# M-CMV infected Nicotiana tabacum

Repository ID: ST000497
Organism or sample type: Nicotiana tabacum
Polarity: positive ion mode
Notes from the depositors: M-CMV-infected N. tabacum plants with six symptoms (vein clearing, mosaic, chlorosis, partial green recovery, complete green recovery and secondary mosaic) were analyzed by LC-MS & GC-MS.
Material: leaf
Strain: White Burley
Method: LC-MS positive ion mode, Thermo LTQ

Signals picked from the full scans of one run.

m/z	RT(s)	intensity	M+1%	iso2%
262.2	198	1.4e4	-	-
332.1	198	1.1e4	-	-
341.3	198	9.8e3	-	-
650.5	198	1.8e4	31	25
362.3	199	1.1e4	-	-
285.2	199	1.0e4	-	-
530.7	199	9.8e3	-	-
225.1	199	5.5e4	-	-
105.9	199	3.5e4	-	-
247.2	199	1.5e4	-	-
518.2	199	1.2e4	-	-
426.3	199	1.2e4	-	-
400.1	199	1.1e4	-	-
515.5	199	1.0e4	-	-
379.3	199	6.0e4	22	-
406.2	200	2.1e4	-	-
623.2	200	2.1e4	-	-
664.2	200	1.9e4	28	-
641.1	200	1.6e4	-	-
436.2	200	1.3e4	-	-
222.2	200	1.1e4	-	-
684.4	200	9.8e3	-	-
338.0	200	4.7e4	-	-
365.2	200	1.2e4	-	-
307.3	201	5.4e4	23	-
441.4	201	1.2e4	-	-
710.4	201	1.2e4	56	-
703.5	201	5.2e4	-	-
686.4	201	4.0e4	56	-
739.3	201	1.1e4	-	-
760.1	201	1.0e4	-	-
315.3	202	1.3e4	-	-
429.2	202	1.3e4	-	-
647.5	202	1.2e4	-	-
685.7	202	2.5e4	-	-
215.2	202	2.3e4	-	-
815.9	202	2.3e4	45	21
520.3	202	2.2e4	-	-
387.2	202	1.6e4	-	-
786.2	202	1.3e4	-	-
564.5	203	3.1e4	47	-
260.2	203	2.7e4	31	-
427.7	203	2.5e4	-	-
240.2	203	2.3e4	-	-
273.2	203	2.2e4	-	-
94.1	203	2.1e4	-	-
129.1	203	2.0e4	-	-
262.2	203	1.8e4	-	-
230.1	203	1.5e4	-	-
229.1	203	1.4e4	-	-
228.2	203	1.4e4	-	-
566.5	203	1.2e4	55	-
405.4	203	1.2e4	-	-
483.9	203	1.0e4	-	-
462.9	203	9.8e3	-	-
869.8	203	4.6e4	56	17
444.0	203	3.7e4	36	-
435.3	203	3.0e4	-	-
270.2	203	1.9e4	-	-
642.2	203	1.5e4	50	-
410.4	203	1.5e4	-	-
426.6	203	1.4e4	-	-
468.3	203	1.4e4	49	-
446.4	203	1.4e4	-	-
430.3	203	1.4e4	-	-
365.2	203	1.3e4	-	-
437.4	203	1.2e4	-	-
463.3	203	1.0e4	-	-
411.4	204	5.0e4	27	-
674.2	204	3.0e4	47	-
251.2	204	1.4e4	-	-
679.5	204	1.4e4	50	-
707.3	204	1.2e4	-	-
175.1	204	1.2e4	-	-
718.3	204	4.1e4	-	-
536.1	204	3.1e4	49	-
519.3	204	2.4e4	-	-
541.4	204	2.1e4	-	-
324.2	204	1.9e4	-	-
544.4	204	1.4e4	48	-
835.7	204	1.1e4	69	-
445.5	204	1.1e4	-	-
538.2	205	5.5e4	31	17
329.3	205	5.1e4	23	-
449.3	205	3.2e4	-	-
543.4	205	1.5e4	-	-
327.2	205	1.5e4	-	-
518.3	205	1.3e4	-	-
381.3	205	1.2e4	-	-
246.2	205	1.1e4	-	-
458.4	205	1.1e4	-	-
434.2	205	1.0e4	-	-
552.2	205	1.9e4	-	-
442.8	205	1.6e4	-	-
404.2	205	1.2e4	-	-
873.4	206	2.2e4	56	-
719.3	206	2.0e4	-	-
86.2	206	1.5e4	-	-
468.1	206	1.4e4	-	-
573.4	206	1.3e4	-	-
551.2	206	1.3e4	-	-
644.3	206	1.2e4	-	-
717.7	206	1.1e4	-	-
740.5	206	1.1e4	-	-
550.3	206	1.1e4	-	-
649.6	206	1.0e4	-	-
433.4	206	1.0e4	-	-
119.0	206	1.4e4	-	-
505.4	206	1.4e4	-	-
867.7	206	1.2e4	43	-
303.4	206	3.6e4	-	-
162.1	206	1.9e4	-	-
325.3	206	1.1e4	-	-
173.1	207	2.8e4	-	-
216.2	207	1.4e4	-	-
497.1	207	1.0e4	-	-
233.4	207	1.5e4	-	-
84.0	208	4.3e4	-	-
214.1	208	4.1e4	-	-
313.2	208	2.0e4	-	-
608.5	208	1.8e4	-	-
179.2	208	1.8e4	-	-
568.0	208	1.7e4	-	-
208.1	208	1.3e4	-	-
533.2	208	1.1e4	-	-
508.2	209	3.6e4	-	-
427.3	209	1.2e4	-	-
422.4	209	9.8e3	-	-
378.2	209	1.7e4	-	-
176.1	209	1.6e4	-	-
383.3	209	1.4e4	-	-
382.3	209	1.1e4	-	-
361.4	209	2.5e4	-	-
232.1	209	2.0e4	-	-
468.1	209	1.9e4	-	-
285.2	209	1.8e4	-	-
362.4	209	1.5e4	-	-
407.4	209	1.5e4	40	-
360.3	209	1.1e4	-	-
429.4	209	1.1e4	-	-
363.3	209	1.1e4	-	-
507.5	209	1.0e4	-	-
384.2	209	9.9e3	-	-
538.2	210	5.2e4	42	13
347.3	210	4.0e4	-	-
537.3	210	2.4e4	-	-
348.3	210	2.1e4	-	-
353.3	210	1.8e4	34	-
342.3	210	1.8e4	-	-
654.2	210	1.6e4	49	23
671.4	210	1.2e4	-	-
543.4	210	1.2e4	-	-
451.2	210	1.2e4	-	-
467.3	210	1.1e4	-	-
670.9	210	3.2e4	-	-
490.4	210	1.2e4	-	-
873.3	210	1.2e4	-	-
676.5	210	1.1e4	51	-
667.7	211	2.2e4	-	-
326.1	211	4.7e4	-	-
666.7	211	2.4e4	-	-
331.3	211	1.6e4	-	-
777.4	211	1.5e4	-	-
778.3	211	1.4e4	-	-
387.5	211	1.2e4	-	-
394.4	211	1.2e4	-	-
776.7	211	1.0e4	-	-
305.2	212	5.4e4	-	-
569.4	212	2.4e4	-	-
92.1	212	1.1e4	-	-
668.0	212	9.8e3	-	-
327.3	212	2.6e4	34	-
839.3	212	1.8e4	53	-
292.2	212	1.6e4	-	-
529.4	212	1.3e4	-	-
252.2	212	1.0e4	-	-
344.4	213	2.8e4	-	-
115.1	213	2.2e4	-	-
345.4	213	1.3e4	-	-
443.4	213	9.9e3	-	-
306.3	213	4.2e4	-	-
821.2	213	3.6e4	-	-
475.5	213	3.3e4	-	-
335.3	213	2.4e4	-	-
468.2	213	2.2e4	-	-
466.2	213	9.9e3	-	-
518.3	214	5.2e4	-	-
485.4	214	4.4e4	38	-
523.5	214	3.1e4	31	19
480.3	214	2.3e4	-	-
476.6	214	1.7e4	-	-
467.5	214	1.4e4	-	-
178.1	214	1.5e4	-	-
320.3	214	1.3e4	-	-
355.3	215	2.5e4	-	-
316.2	215	2.4e4	-	-
347.3	215	1.9e4	-	-
452.4	215	1.1e4	-	-
166.2	215	5.0e4	-	-
712.5	215	4.1e4	48	-
